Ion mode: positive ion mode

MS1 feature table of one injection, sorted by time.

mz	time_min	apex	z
549.490	17.23	1.3e2	-
698.591	17.23	1.3e2	-
517.424	17.23	1.1e2	-
443.327	17.23	1.0e2	-
688.643	17.23	9.7e1	-
450.385	17.23	8.8e1	-
597.483	17.23	8.4e1	-
680.675	17.23	4.9e1	-
533.457	17.23	1.2e2	-
680.456	17.23	1.1e2	-
643.543	17.23	9.7e1	-
405.308	17.23	8.8e1	-
555.434	17.23	8.6e1	-
516.423	17.23	8.3e1	-
661.615	17.23	8.3e1	-
102.091	17.23	7.9e1	-
732.688	17.23	5.4e1	-
795.513	17.23	3.8e1	-
561.488	17.24	1.3e2	-
487.367	17.24	1.2e2	-
518.450	17.24	1.1e2	-
451.384	17.24	1.0e2	-
701.548	17.24	1.0e2	-
437.367	17.24	9.1e1	-
447.343	17.24	8.1e1	-
470.452	17.24	6.2e1	-
579.538	17.25	1.3e2	-
429.300	17.25	1.0e2	-
449.367	17.25	9.8e1	-
742.571	17.25	7.7e1	-
666.657	17.25	7.2e1	-
102.089	17.25	7.1e1	-
717.542	17.25	6.5e1	-
583.579	17.25	6.5e1	-
431.317	17.25	5.5e1	-
720.697	17.25	4.7e1	-
675.505	17.25	4.7e1	-
398.358	17.25	3.9e1	-
603.524	17.26	1.3e2	-
525.495	17.26	1.1e2	-
712.604	17.26	9.9e1	-
652.650	17.26	8.8e1	-
371.266	17.26	6.6e1	-
381.313	17.26	6.5e1	-
790.571	17.26	6.1e1	-
471.354	17.26	5.6e1	-
444.339	17.26	5.5e1	-
707.467	17.26	5.4e1	-
433.335	17.26	4.9e1	-
584.600	17.26	4.8e1	-
547.363	17.26	4.6e1	-
412.367	17.26	4.3e1	-
585.473	17.27	1.3e2	-
554.540	17.27	1.3e2	-
609.584	17.27	1.1e2	-
530.441	17.27	1.1e2	-
408.347	17.27	8.6e1	-
583.461	17.27	8.6e1	-
420.326	17.27	8.4e1	-
718.684	17.27	5.6e1	-
561.397	17.27	4.8e1	-
789.577	17.27	4.6e1	-
703.661	17.27	4.3e1	-
786.590	17.27	3.9e1	-
595.565	17.28	1.2e2	-
476.404	17.28	9.0e1	-
406.326	17.28	4.1e1	-
430.311	17.28	3.9e1	-
466.412	17.28	1.3e2	-
525.487	17.28	1.2e2	-
539.510	17.28	1.1e2	-
473.350	17.28	1.1e2	-
641.526	17.28	1.0e2	-
515.408	17.28	9.8e1	-
671.566	17.28	9.7e1	-
511.483	17.28	8.7e1	-
397.330	17.28	7.6e1	-
553.428	17.28	6.6e1	-
694.675	17.28	6.0e1	-
536.153	17.28	4.9e1	-
554.434	17.29	7.7e1	-
651.628	17.29	7.7e1	-
392.298	17.29	4.9e1	-
511.374	17.29	4.5e1	-
523.469	17.30	1.3e2	-
459.331	17.30	1.2e2	-
504.433	17.30	1.1e2	-
678.650	17.30	9.9e1	-
449.370	17.30	9.6e1	-
489.399	17.30	8.4e1	-
706.669	17.30	7.3e1	-
705.494	17.30	6.2e1	-
555.545	17.30	5.8e1	-
358.260	17.30	4.6e1	-
899.738	17.30	3.4e1	-
517.415	17.31	1.2e2	-
547.471	17.31	1.1e2	-
476.397	17.31	9.3e1	-
408.342	17.31	8.7e1	-
710.591	17.31	7.8e1	-
680.659	17.31	6.7e1	-
291.249	17.31	5.8e1	-
433.345	17.31	4.4e1	-
567.534	17.32	1.2e2	-
497.449	17.32	1.0e2	-
688.634	17.32	9.1e1	-
597.471	17.32	7.5e1	-
352.296	17.32	5.3e1	-
367.313	17.32	4.4e1	-
955.594	17.32	4.2e1	-
533.462	17.33	9.8e1	-
500.400	17.33	6.8e1	-
610.164	17.33	6.2e1	-
229.137	17.33	4.6e1	-
1000.258	17.33	4.4e1	-
718.502	17.33	3.7e1	-
491.409	17.34	1.3e2	-
699.573	17.34	1.2e2	-
674.615	17.34	1.2e2	-
461.369	17.34	9.9e1	-
481.430	17.34	9.5e1	-
672.611	17.34	9.3e1	-
501.390	17.34	8.9e1	-
453.395	17.34	8.2e1	-
502.407	17.34	7.9e1	-
597.594	17.34	7.4e1	-
313.229	17.34	7.2e1	-
497.366	17.34	4.3e1	-
377.302	17.34	4.0e1	-
413.371	17.34	3.7e1	-
532.459	17.34	1.3e2	-
505.426	17.34	1.2e2	-
530.432	17.34	1.1e2	-
598.497	17.34	1.0e2	-
609.591	17.34	9.8e1	-
405.305	17.34	7.9e1	-
471.359	17.34	5.8e1	-
403.292	17.34	5.2e1	-
291.245	17.34	5.1e1	-
349.286	17.34	4.5e1	-
418.319	17.34	3.2e1	-
544.453	17.35	1.2e2	-
391.284	17.35	1.1e2	-
439.382	17.35	8.5e1	-
447.345	17.35	7.9e1	-
757.641	17.35	4.7e1	-
553.524	17.36	1.1e2	-
631.550	17.36	1.0e2	-
612.146	17.36	8.2e1	-
486.380	17.36	8.0e1	-
677.639	17.36	7.6e1	-
568.444	17.36	6.4e1	-
431.327	17.36	5.7e1	-
470.458	17.36	5.4e1	-
998.240	17.36	5.0e1	-
367.301	17.36	4.7e1	-
899.722	17.36	4.4e1	-
999.258	17.36	3.9e1	-
664.631	17.37	1.3e2	-
904.659	17.37	1.2e2	-
535.480	17.37	1.2e2	-
688.509	17.37	1.1e2	-
613.499	17.37	1.1e2	-
909.618	17.37	1.1e2	-
488.392	17.37	9.4e1	-
746.538	17.37	9.1e1	-
511.476	17.37	9.0e1	-
663.434	17.37	8.3e1	-
953.646	17.37	6.9e1	-
948.687	17.37	6.4e1	1
918.683	17.37	5.4e1	-
658.603	17.38	1.2e2	-
451.377	17.38	1.0e2	-
519.446	17.38	1.0e2	-
568.453	17.38	9.9e1	-
515.407	17.38	8.7e1	-
905.675	17.38	7.5e1	-
660.462	17.38	6.4e1	-
411.343	17.38	6.3e1	-
758.563	17.38	6.2e1	-
754.643	17.38	5.8e1	-
541.533	17.38	5.7e1	-
444.331	17.38	4.5e1	-
513.507	17.38	4.5e1	-
554.542	17.39	1.2e2	-
452.390	17.39	1.2e2	-
670.577	17.39	1.2e2	-
380.318	17.39	8.4e1	-
672.503	17.39	7.0e1	-
527.524	17.39	4.6e1	-
651.510	17.39	4.2e1	-
406.320	17.39	4.2e1	-
654.558	17.39	1.2e2	-
481.426	17.39	1.1e2	-
629.520	17.39	1.1e2	-
436.375	17.39	7.6e1	-
998.254	17.39	5.0e1	-
492.430	17.40	1.3e2	-
635.586	17.40	1.2e2	-
559.471	17.40	1.1e2	-
619.563	17.40	1.1e2	-
595.568	17.40	1.1e2	-
599.486	17.40	9.6e1	-
215.122	17.40	4.7e1	-
355.276	17.40	4.2e1	-
581.558	17.41	1.2e2	-
575.493	17.41	1.1e2	-
504.427	17.41	1.1e2	-
467.412	17.41	1.0e2	-
393.308	17.41	8.0e1	-
394.334	17.41	7.4e1	-
874.664	17.41	6.4e1	-
653.517	17.41	6.1e1	-
689.638	17.41	5.6e1	-
581.451	17.41	5.2e1	-
434.351	17.41	5.0e1	-
668.575	17.42	9.7e1	-
448.374	17.42	7.4e1	-
822.564	17.42	5.9e1	-
383.324	17.42	5.3e1	-
553.516	17.43	1.2e2	-
652.640	17.43	9.6e1	-
391.278	17.43	8.9e1	-
746.552	17.43	8.6e1	-
417.305	17.43	8.2e1	-
704.661	17.43	7.0e1	-
619.423	17.43	5.8e1	-
832.210	17.44	7.5e1	-
409.344	17.44	6.0e1	-
707.466	17.44	5.2e1	-
547.470	17.45	1.2e2	-
558.467	17.45	1.2e2	-
657.540	17.45	1.1e2	-
692.649	17.45	1.1e2	-
682.582	17.45	9.2e1	-
439.380	17.45	8.3e1	-
569.559	17.45	7.3e1	-
426.384	17.45	4.4e1	-
543.429	17.45	1.3e2	-
650.631	17.45	1.2e2	-
860.618	17.45	1.1e2	-
477.397	17.45	1.0e2	-
800.484	17.45	7.5e1	-
146.979	17.45	5.6e1	-
836.549	17.46	1.3e2	-
818.543	17.46	1.1e2	-
686.423	17.46	1.1e2	-
495.445	17.46	1.1e2	-
691.393	17.46	1.1e2	-
688.634	17.46	1.1e2	-
599.502	17.46	9.4e1	-
502.413	17.46	8.3e1	-
511.486	17.46	7.5e1	-
663.629	17.46	7.3e1	-
743.583	17.46	6.2e1	-
713.572	17.46	6.1e1	-
674.625	17.47	1.1e2	-
545.454	17.47	1.1e2	-
814.474	17.47	1.1e2	-
408.341	17.47	8.1e1	-
380.319	17.47	8.0e1	-
686.630	17.47	7.7e1	-
781.523	17.47	7.0e1	-
677.643	17.47	6.9e1	-
691.664	17.47	6.4e1	-
791.557	17.47	6.0e1	-
354.281	17.47	5.5e1	-
367.310	17.47	5.2e1	-
511.390	17.47	5.1e1	-
420.338	17.47	5.1e1	-
758.563	17.47	4.2e1	-
551.509	17.48	1.2e2	-
489.392	17.48	9.0e1	-
740.481	17.48	8.1e1	-
291.248	17.48	5.4e1	-
526.513	17.49	1.2e2	-
643.549	17.49	1.2e2	-
473.353	17.49	9.9e1	-
397.335	17.49	9.6e1	-
423.343	17.49	8.6e1	-
501.397	17.49	8.1e1	-
724.615	17.49	7.8e1	-
676.639	17.50	1.3e2	-
626.550	17.50	1.3e2	-
493.426	17.50	1.2e2	-
690.649	17.50	9.9e1	-
671.563	17.50	9.6e1	-
616.452	17.50	9.4e1	-
352.295	17.50	5.0e1	-
426.390	17.50	5.0e1	-
647.574	17.50	1.2e2	-
645.475	17.50	1.1e2	-
623.606	17.50	8.8e1	-
689.495	17.50	7.4e1	-
500.399	17.50	6.7e1	-
484.475	17.50	5.9e1	-
717.511	17.50	5.6e1	-
570.571	17.50	5.6e1	-
834.206	17.50	5.6e1	-
591.527	17.51	1.3e2	-
507.437	17.51	1.3e2	-
217.105	17.51	8.8e1	-
661.620	17.51	6.8e1	-
740.633	17.51	6.7e1	-
833.213	17.51	6.6e1	-
471.358	17.51	6.0e1	-
711.582	17.51	5.6e1	-
788.580	17.51	5.6e1	-
434.354	17.51	4.7e1	-
441.349	17.52	1.3e2	-
654.550	17.52	1.3e2	-
607.570	17.52	1.1e2	-
609.585	17.52	1.1e2	-
652.639	17.52	1.0e2	-
621.587	17.52	1.0e2	-
495.439	17.52	9.4e1	-
379.296	17.52	8.0e1	-
703.530	17.52	7.9e1	-
718.687	17.52	6.7e1	-
597.596	17.52	6.1e1	-
511.381	17.52	5.1e1	-
442.417	17.52	5.0e1	-
584.596	17.52	4.4e1	-
678.646	17.53	1.1e2	-
712.609	17.53	1.0e2	-
503.411	17.53	9.9e1	-
443.328	17.53	8.9e1	-
541.430	17.53	8.7e1	-
515.414	17.53	8.3e1	-
516.433	17.53	7.8e1	-
704.674	17.53	7.6e1	-
555.436	17.53	7.4e1	-
102.089	17.53	7.4e1	-
625.617	17.53	6.8e1	-
405.309	17.53	6.6e1	-
689.641	17.53	6.4e1	-
722.577	17.53	6.1e1	-
433.335	17.53	5.9e1	-
716.542	17.53	5.8e1	-
457.343	17.53	4.9e1	-
804.587	17.53	3.4e1	-
519.440	17.54	1.3e2	-
487.363	17.54	1.2e2	-
525.495	17.54	9.9e1	-
490.417	17.54	9.7e1	-
540.421	17.54	8.2e1	-
745.568	17.54	6.4e1	-
402.283	17.54	5.8e1	-
732.682	17.54	5.3e1	-
537.491	17.55	1.3e2	-
559.460	17.55	1.3e2	-
473.364	17.55	1.1e2	-
617.551	17.55	1.0e2	-
631.565	17.55	8.9e1	-
408.345	17.55	8.7e1	-
409.345	17.55	7.4e1	-
906.222	17.55	5.3e1	-
577.375	17.55	5.1e1	-
773.594	17.55	4.5e1	-
392.301	17.55	4.5e1	-
872.690	17.55	4.3e1	-
835.212	17.55	4.0e1	-
478.416	17.56	1.3e2	-
671.551	17.56	1.3e2	-
587.479	17.56	1.2e2	-
466.412	17.56	1.1e2	-
569.558	17.56	5.8e1	-
584.590	17.56	5.2e1	-
653.655	17.56	4.6e1	-
611.161	17.56	3.5e1	-
679.418	17.56	3.5e1	-
585.471	17.56	1.3e2	-
533.456	17.56	1.2e2	-
273.164	17.56	1.1e2	-
633.584	17.56	9.8e1	-
732.533	17.56	8.7e1	-
541.533	17.56	5.9e1	-
460.366	17.56	5.8e1	-
898.729	17.56	5.8e1	-
368.303	17.56	5.4e1	-
381.318	17.56	4.8e1	-
456.438	17.56	4.4e1	-
603.525	17.57	1.3e2	-
465.399	17.57	1.1e2	-
553.520	17.57	1.1e2	-
431.319	17.57	6.6e1	-
523.846	17.57	4.6e1	-
623.593	17.58	9.5e1	-
637.611	17.58	8.9e1	-
422.353	17.58	7.7e1	-
474.380	17.58	7.3e1	-
713.590	17.58	6.3e1	-
676.643	17.59	1.1e2	-
659.504	17.59	8.3e1	-
555.536	17.59	7.4e1	-
665.638	17.59	6.6e1	-
568.446	17.59	6.3e1	-
429.304	17.60	1.2e2	-
619.566	17.60	1.1e2	-
425.358	17.60	9.0e1	-
